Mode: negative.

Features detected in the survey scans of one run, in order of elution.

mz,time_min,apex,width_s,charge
156.896,19.09,9.1e0,7,-
118.990,19.10,7.1e0,4,-
134.865,19.10,5.1e0,4,-
134.986,19.11,1.2e1,8,-
218.866,19.13,1.1e1,5,-
146.936,19.14,2.1e1,9,-
162.893,19.15,2.0e1,5,-
112.989,19.15,2.0e0,6,-
352.844,19.15,7.1e0,5,-
134.875,19.15,3.0e0,3,-
132.866,19.16,4.1e0,3,-
206.965,19.17,1.9e1,4,-
116.927,19.17,1.3e1,5,-
234.909,19.17,4.1e0,6,-
262.859,19.19,1.5e1,6,-
197.892,19.20,3.0e0,5,-
176.857,19.20,4.1e0,4,-
112.989,19.20,2.0e0,6,-
210.943,19.21,6.1e0,5,-
307.862,19.22,6.1e0,4,-
118.989,19.23,1.1e1,5,-
158.895,19.23,5.3e0,4,-
117.930,19.24,5.8e0,5,-
134.989,19.25,1.4e1,7,-
188.880,19.25,5.5e0,3,-
101.941,19.25,5.1e0,6,-
350.842,19.26,5.0e0,4,-
104.926,19.26,3.0e0,4,-
159.888,19.28,9.1e0,5,-
152.892,19.28,5.5e0,6,-
104.926,19.28,3.0e0,4,-
376.759,19.28,2.0e0,5,-
116.927,19.29,1.3e1,6,-
118.993,19.29,1.0e1,3,-
183.014,19.30,1.6e1,3,-
115.918,19.30,6.1e0,4,-
323.891,19.31,3.0e0,4,-
352.857,19.33,9.3e0,4,-
112.983,19.33,5.1e0,3,-
173.869,19.34,1.6e1,9,-
146.934,19.34,1.5e1,10,-
217.865,19.34,1.0e1,5,-
148.890,19.35,5.1e0,4,-
105.930,19.36,4.1e0,4,-
416.783,19.37,3.0e0,4,-
134.985,19.37,1.4e1,8,-
180.903,19.37,7.0e0,3,-
180.964,19.37,4.1e0,3,-
467.751,19.39,5.1e0,8,-
138.009,19.41,6.1e0,3,-
144.890,19.41,3.0e0,4,-
101.956,19.42,2.0e0,4,-
262.855,19.42,1.3e1,5,-
152.894,19.43,5.3e0,3,-
684.658,19.43,2.0e0,4,-
137.004,19.44,3.4e1,4,-
162.891,19.44,1.6e1,3,-
334.806,19.44,2.0e0,3,-
229.016,19.45,8.1e0,3,-
457.815,19.46,3.0e0,3,-
